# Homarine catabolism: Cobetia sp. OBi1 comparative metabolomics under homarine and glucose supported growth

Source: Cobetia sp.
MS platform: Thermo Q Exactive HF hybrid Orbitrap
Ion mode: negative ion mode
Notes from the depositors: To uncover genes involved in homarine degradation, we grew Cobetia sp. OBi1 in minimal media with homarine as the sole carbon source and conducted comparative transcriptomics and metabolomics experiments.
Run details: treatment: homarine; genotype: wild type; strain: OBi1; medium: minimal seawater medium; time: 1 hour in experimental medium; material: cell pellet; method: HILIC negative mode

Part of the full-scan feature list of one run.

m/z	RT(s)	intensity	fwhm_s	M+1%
118.040	1014	2.7e5	53	-
186.078	1014	1.5e5	47	-
96.056	1014	1.1e5	22	-
172.062	1014	1.1e5	17	-
161.046	1014	1.0e5	9	-
198.078	1014	1.0e5	17	-
120.019	1014	7.8e4	10	-
156.056	1014	6.4e4	4	-
142.040	1014	6.3e4	4	-
174.067	1014	6.1e4	17	-
191.057	1014	5.8e4	9	-
210.078	1014	5.5e4	9	-
200.094	1014	5.4e4	27	-
196.062	1014	5.2e4	48	-
162.078	1014	4.5e4	31	-
255.100	1014	4.4e4	18	-
229.084	1014	4.0e4	12	-
117.045	1014	3.9e4	41	-
119.035	1014	3.8e4	13	-
176.046	1014	3.7e4	24	-
169.051	1014	3.7e4	12	-
200.057	1014	3.6e4	17	-
94.040	1014	3.5e4	19	-
155.035	1014	3.3e4	34	-
162.030	1014	3.2e4	42	-
177.041	1014	3.1e4	52	-
158.071	1014	3.1e4	23	-
164.065	1014	3.1e4	10	-
176.057	1014	3.1e4	13	-
207.088	1014	3.0e4	12	-
188.093	1014	2.8e4	9	-
227.057	1016	3.4e4	38	-
61.027	1017	5.0e4	28	-
171.019	1017	3.2e4	74	-
96.976	1018	2.6e5	7	-
225.089	1019	4.4e4	23	-
176.082	1019	3.9e4	25	-
123.030	1019	3.1e4	19	-
179.057	1020	4.9e4	15	-
199.062	1020	3.2e4	37	-
157.011	1024	5.1e4	5	-
115.050	1027	2.9e4	21	-
96.976	1029	2.7e5	9	-
91.021	1030	2.3e5	67	-
227.051	1030	3.9e4	21	-
222.915	1030	3.8e4	89	-
160.062	1031	5.1e4	12	-
76.987	1032	1.1e5	20	-
114.019	1033	1.4e5	229	-
98.966	1033	1.1e5	15	-
166.061	1034	6.6e4	22	-
199.073	1034	2.9e4	7	-
133.040	1035	8.8e4	20	-
158.072	1035	3.8e4	21	-
169.051	1035	3.2e4	18	-
241.084	1035	2.9e4	10	-
96.976	1038	2.6e5	6	-
98.966	1038	7.7e4	4	-
122.035	1040	2.1e5	7	-
107.037	1040	4.6e4	10	-
185.010	1040	3.7e4	42	-
176.941	1040	2.9e4	31	-
61.027	1041	4.7e4	23	-
134.894	1042	2.2e5	4	-
158.934	1042	7.2e4	14	-
126.904	1042	4.8e4	5	-
224.906	1042	4.3e4	10	-
136.939	1042	4.1e4	44	-
115.029	1042	3.5e4	24	-
211.062	1042	3.4e4	6	-
117.928	1044	1.4e5	77	-
98.966	1044	1.3e5	16	-
300.904	1044	3.4e4	83	-
61.004	1044	3.0e4	15	-
68.024	1045	4.0e4	15	-
211.073	1045	3.4e4	17	-
168.041	1045	3.3e4	54	-
392.864	1045	3.0e4	37	-
61.027	1046	4.7e4	23	-
96.976	1048	2.8e5	7	-
61.009	1048	4.5e4	10	-
112.003	1048	3.5e4	18	-
180.077	1048	3.3e4	36	-
122.035	1049	2.5e5	10	-
140.965	1049	1.2e5	142	-
127.896	1049	3.7e4	49	-
212.016	1050	5.0e4	55	-
227.047	1050	3.5e4	16	-
176.082	1051	3.9e4	50	-
115.039	1052	1.0e5	44	-
96.976	1053	2.9e5	13	-
200.057	1053	4.3e4	34	-
140.993	1053	3.7e4	26	-
243.100	1053	3.1e4	32	-
61.001	1054	1.9e5	6	-
61.115	1054	1.3e5	12	-
65.000	1054	3.0e4	12	-
118.941	1055	2.6e5	12	-
99.019	1055	1.9e5	25	-
134.071	1055	7.0e4	59	-
61.036	1055	6.2e4	35	-
107.037	1055	4.3e4	11	-
143.915	1055	3.7e4	36	-
97.003	1055	3.4e4	24	-
158.924	1056	4.9e4	12	-
124.039	1056	3.1e4	60	-
260.874	1057	7.4e4	15	-
183.004	1057	4.1e4	5	-
174.946	1057	3.5e4	20	-
182.955	1057	3.5e4	40	-
224.915	1057	3.5e4	60	-
169.098	1058	3.2e4	34	-
282.856	1058	3.0e4	12	-
91.039	1058	2.9e4	58	-
93.045	1060	3.5e4	25	-
90.970	1062	2.0e5	270	-
157.011	1062	7.1e4	40	-
294.904	1062	4.5e4	29	-
74.993	1064	2.5e5	179	-
61.004	1064	3.2e4	14	-
125.899	1066	7.2e4	64	-
134.972	1066	3.2e4	17	-
98.966	1067	1.1e5	6	-
158.072	1067	3.8e4	9	-
203.057	1067	3.4e4	16	-
167.057	1067	3.4e4	12	-
241.084	1067	3.0e4	5	-
96.976	1069	2.8e5	10	-
66.008	1070	2.6e5	6	-
108.019	1070	2.3e5	9	-
113.035	1070	1.7e5	220	-
65.997	1070	1.7e5	6	-
76.003	1070	1.3e5	8	-
178.061	1070	8.5e4	8	-
108.056	1070	8.3e4	10	-
94.003	1070	8.1e4	5	-
151.062	1070	6.7e4	22	-
184.062	1070	6.7e4	8	-
107.037	1070	5.6e4	6	-
162.078	1070	5.3e4	6	-
132.019	1070	4.9e4	10	-
164.065	1070	4.4e4	14	-
61.009	1070	4.3e4	19	-
199.062	1070	4.3e4	13	-
96.019	1070	3.8e4	88	-
226.073	1070	3.6e4	6	-
155.045	1070	3.5e4	32	-
115.050	1070	3.5e4	54	-
155.035	1070	3.4e4	6	-
212.015	1070	3.3e4	10	-
123.901	1074	1.7e5	8	-
61.001	1074	1.7e5	7	-
134.894	1074	1.6e5	13	-
96.976	1075	2.8e5	6	-
109.941	1075	7.0e4	92	-
162.030	1076	3.2e4	37	-
158.035	1078	2.9e4	16	-
98.966	1080	1.1e5	22	-
102.055	1081	7.4e4	81	-
212.134	1081	3.8e4	13	-
93.019	1082	2.9e4	26	-
96.976	1083	2.8e5	21	-
127.050	1083	9.0e4	42	-
146.096	1083	3.2e4	37	-
102.018	1084	3.3e4	51	-
123.901	1085	1.1e5	8	-
99.044	1085	3.4e4	29	-
139.937	1086	6.3e4	35	-
145.097	1086	5.4e4	26	-
227.057	1086	4.7e4	8	-
91.021	1087	2.2e5	84	-
184.937	1087	7.7e4	87	-
216.089	1087	6.7e4	8	-
157.011	1087	6.6e4	48	-
227.047	1087	4.2e4	25	-
135.030	1090	5.8e4	12	-
121.051	1091	2.6e5	95	-
99.019	1091	2.0e5	13	-
160.051	1091	1.1e5	26	-
67.029	1091	1.1e5	57	-
158.072	1091	4.3e4	45	-
211.073	1091	4.1e4	4	-
143.035	1091	3.7e4	50	-
243.100	1091	3.4e4	34	-
182.057	1091	3.0e4	14	-
93.019	1093	3.7e4	11	-
98.966	1094	9.0e4	8	-
155.035	1094	3.2e4	26	-
185.046	1094	2.9e4	9	-
139.975	1096	3.2e4	75	-
118.950	1096	3.2e4	28	-
123.008	1096	3.1e4	28	-
227.050	1100	4.4e4	52	-
117.091	1100	3.3e4	12	-
61.008	1101	3.9e4	23	-
185.010	1101	3.0e4	49	-
174.067	1102	5.2e4	31	-
200.057	1102	4.2e4	93	-
149.054	1102	4.2e4	17	-
320.896	1102	3.6e4	12	-
